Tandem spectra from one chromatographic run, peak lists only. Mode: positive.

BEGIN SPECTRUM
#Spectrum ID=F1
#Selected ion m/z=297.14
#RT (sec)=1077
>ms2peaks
  133.13|51
  134.97|88
  165.07|142
  185.17|41
  241.25|75
  254.30|53
  269.15|215
  282.15|1000
  283.16|100
  297.23|92
END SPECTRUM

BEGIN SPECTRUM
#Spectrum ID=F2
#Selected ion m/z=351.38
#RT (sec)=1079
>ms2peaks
  281.15|125
  295.27|63
  297.16|1000
  298.22|128
  309.19|597
  310.27|115
  322.25|107
  323.21|290
  324.28|47
  333.24|706
  334.22|166
  336.23|222
  337.36|53
END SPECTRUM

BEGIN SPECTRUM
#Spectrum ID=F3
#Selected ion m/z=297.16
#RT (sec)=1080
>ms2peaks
  134.96|46
  164.96|208
  241.21|73
  254.27|61
  269.27|312
  282.09|1000
  283.21|217
  297.20|94
END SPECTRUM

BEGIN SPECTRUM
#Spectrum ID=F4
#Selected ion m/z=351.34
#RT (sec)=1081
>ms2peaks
  281.19|107
  295.19|77
  297.09|1000
  298.17|175
  305.26|43
  309.19|601
  310.26|99
  322.23|107
  323.26|358
  324.26|68
  333.28|756
  334.33|166
  336.23|255
  337.24|46
END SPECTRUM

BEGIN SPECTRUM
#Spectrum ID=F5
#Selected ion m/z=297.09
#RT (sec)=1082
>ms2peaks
  135.00|67
  164.98|133
  185.06|45
  254.19|67
  269.14|263
  270.18|57
  282.16|1000
  283.16|201
  297.24|108
END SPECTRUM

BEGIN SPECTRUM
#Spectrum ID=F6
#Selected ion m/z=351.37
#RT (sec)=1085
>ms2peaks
  281.18|111
  295.18|67
  297.13|1000
  298.24|186
  309.16|612
  310.16|134
  322.21|113
  323.25|377
  324.29|82
  333.23|833
  334.32|175
  336.23|280
  337.17|58
END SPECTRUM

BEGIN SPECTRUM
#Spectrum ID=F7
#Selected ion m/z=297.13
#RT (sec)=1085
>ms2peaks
  134.93|50
  164.87|169
  213.16|68
  241.15|53
  254.09|52
  269.08|322
  270.13|47
  281.27|42
  282.16|1000
  283.19|174
  297.14|190
END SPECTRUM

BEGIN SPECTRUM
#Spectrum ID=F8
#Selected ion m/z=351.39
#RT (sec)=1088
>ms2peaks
  281.15|101
  295.12|81
  297.15|1000
  298.22|164
  309.19|572
  310.22|136
  322.27|106
  323.24|355
  324.23|63
  333.22|719
  334.28|161
  336.21|245
  337.26|59
END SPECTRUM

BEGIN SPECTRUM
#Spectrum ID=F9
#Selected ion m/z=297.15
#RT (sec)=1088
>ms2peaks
  135.03|72
  164.97|129
  254.14|84
  269.14|246
  270.31|46
  282.12|1000
  283.19|95
  297.23|94
END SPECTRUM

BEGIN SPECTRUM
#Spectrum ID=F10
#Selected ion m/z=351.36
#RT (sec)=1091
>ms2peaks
  281.13|123
  295.23|81
  297.13|1000
  298.25|178
  309.21|617
  310.27|124
  322.19|127
  323.23|371
  324.28|68
  333.24|792
  334.26|153
  336.25|263
  337.18|55
END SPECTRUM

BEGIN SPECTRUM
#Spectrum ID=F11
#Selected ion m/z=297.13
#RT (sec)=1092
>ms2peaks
  135.04|58
  165.03|136
  254.22|65
  269.22|190
  270.18|54
  282.15|1000
  283.22|138
  297.16|87
END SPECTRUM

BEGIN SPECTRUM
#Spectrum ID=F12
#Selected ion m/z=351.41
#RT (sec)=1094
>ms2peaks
  281.18|114
  295.20|71
  297.15|1000
  298.26|185
  309.19|582
  310.18|89
  322.17|121
  323.23|350
  324.25|70
  333.19|772
  334.24|164
  336.22|250
  337.30|53
END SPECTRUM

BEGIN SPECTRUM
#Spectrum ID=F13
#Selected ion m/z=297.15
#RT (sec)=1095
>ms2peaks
  134.99|59
  164.98|166
  241.08|70
  254.08|69
  269.17|217
  270.17|45
  282.13|1000
  283.16|182
  297.18|82
END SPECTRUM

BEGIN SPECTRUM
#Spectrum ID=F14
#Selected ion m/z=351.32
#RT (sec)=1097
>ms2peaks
  281.22|91
  295.19|80
  297.14|1000
  298.26|185
  309.17|611
  310.29|67
  322.22|107
  323.25|351
  324.29|64
  333.22|722
  334.20|150
  336.25|241
  337.30|47
END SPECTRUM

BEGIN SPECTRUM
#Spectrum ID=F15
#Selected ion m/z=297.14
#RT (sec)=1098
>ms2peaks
  164.98|134
  213.13|46
  241.22|57
  254.17|78
  269.14|229
  282.15|1000
  283.15|214
  297.09|101
END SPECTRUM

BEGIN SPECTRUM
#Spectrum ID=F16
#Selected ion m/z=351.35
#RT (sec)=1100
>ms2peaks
  281.24|126
  295.22|71
  297.15|1000
  298.16|202
  305.31|47
  309.15|599
  310.23|132
  322.26|125
  323.21|342
  324.24|79
  333.22|723
  334.23|157
  336.22|247
  337.26|63
END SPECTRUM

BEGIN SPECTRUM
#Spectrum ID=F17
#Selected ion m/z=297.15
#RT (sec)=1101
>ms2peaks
  134.97|100
  165.01|214
  213.16|40
  254.17|130
  269.22|277
  282.13|1000
  283.10|167
  297.21|104
END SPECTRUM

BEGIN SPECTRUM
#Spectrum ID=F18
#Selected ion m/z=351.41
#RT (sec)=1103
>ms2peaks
  281.16|111
  295.24|69
  297.13|1000
  298.17|188
  309.19|604
  310.30|117
  322.21|109
  323.30|386
  324.31|65
  333.22|793
  334.25|179
  336.23|249
  337.24|50
END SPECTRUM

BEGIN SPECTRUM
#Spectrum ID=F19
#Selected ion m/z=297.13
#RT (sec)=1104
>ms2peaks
  134.97|43
  165.01|203
  254.17|124
  269.18|189
  282.09|1000
  283.14|189
  297.18|64
END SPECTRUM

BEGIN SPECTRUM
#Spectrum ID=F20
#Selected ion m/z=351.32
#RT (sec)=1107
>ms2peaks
  281.15|104
  295.26|61
  297.15|1000
  298.22|182
  309.19|565
  310.25|99
  322.25|99
  323.29|339
  324.33|73
  333.22|737
  334.25|175
  336.21|233
  337.31|44
END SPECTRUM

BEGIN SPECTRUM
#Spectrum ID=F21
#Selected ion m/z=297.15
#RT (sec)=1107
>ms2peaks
  134.93|64
  164.92|176
  254.26|85
  269.11|206
  282.10|1000
  283.10|237
  297.16|105
END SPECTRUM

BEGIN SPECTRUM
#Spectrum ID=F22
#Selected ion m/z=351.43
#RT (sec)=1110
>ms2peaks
  281.18|113
  295.26|77
  297.12|1000
  298.21|167
  305.31|45
  309.19|581
  310.22|102
  322.19|113
  323.26|370
  324.30|70
  333.25|725
  334.27|168
  336.18|305
  337.27|58
  351.30|44
END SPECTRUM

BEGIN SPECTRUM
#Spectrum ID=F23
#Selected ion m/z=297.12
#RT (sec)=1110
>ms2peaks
  134.97|85
  165.01|130
  254.19|52
  269.05|221
  282.16|1000
  283.17|168
  297.25|68
END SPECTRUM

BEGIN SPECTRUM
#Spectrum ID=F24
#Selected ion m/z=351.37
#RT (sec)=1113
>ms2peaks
  281.21|119
  295.12|65
  297.11|1000
  298.24|179
  309.18|598
  310.20|135
  322.28|116
  323.23|357
  324.20|64
  333.25|753
  334.23|190
  336.22|245
  337.24|68
END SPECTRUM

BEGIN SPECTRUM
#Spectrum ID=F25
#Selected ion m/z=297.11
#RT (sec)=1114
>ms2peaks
  135.06|46
  164.95|166
  213.21|44
  241.14|44
  254.11|109
  269.14|175
  270.17|44
  282.13|1000
  283.20|181
  297.19|82
END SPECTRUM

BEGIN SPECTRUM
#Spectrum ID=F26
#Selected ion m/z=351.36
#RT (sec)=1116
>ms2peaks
  281.09|117
  295.29|80
  297.10|1000
  298.18|161
  309.17|586
  310.19|109
  322.28|102
  323.24|316
  324.19|65
  333.24|736
  334.22|194
  336.25|245
  337.31|40
END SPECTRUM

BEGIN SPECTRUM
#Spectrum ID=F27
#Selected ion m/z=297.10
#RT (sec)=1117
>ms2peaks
  134.93|55
  164.92|162
  254.14|74
  269.19|204
  282.10|1000
  283.18|142
  297.17|64
END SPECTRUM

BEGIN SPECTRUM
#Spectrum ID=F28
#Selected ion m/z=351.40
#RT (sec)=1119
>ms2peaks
  281.15|98
  295.21|70
  297.15|1000
  298.22|187
  309.19|610
  310.28|132
  322.22|120
  323.27|348
  324.34|47
  333.23|746
  334.29|199
  336.18|240
  337.22|56
END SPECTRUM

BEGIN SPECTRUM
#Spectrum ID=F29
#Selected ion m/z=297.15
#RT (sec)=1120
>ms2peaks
  133.01|41
  134.99|79
  165.00|185
  241.13|67
  254.15|62
  269.26|132
  270.21|49
  282.10|1000
  283.18|200
  297.21|65
END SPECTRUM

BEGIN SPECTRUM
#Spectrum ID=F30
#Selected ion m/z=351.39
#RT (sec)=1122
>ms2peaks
  281.15|110
  295.23|79
  297.16|1000
  298.17|166
  309.16|575
  310.20|98
  322.18|105
  323.21|329
  324.22|63
  333.21|726
  334.23|174
  336.22|216
  337.28|41
END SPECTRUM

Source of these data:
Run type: standard
Material: 4'-O-methylalpinumisoflavone
Title: Cudrania Other Instrument
Tags: Cudrania
MassIVE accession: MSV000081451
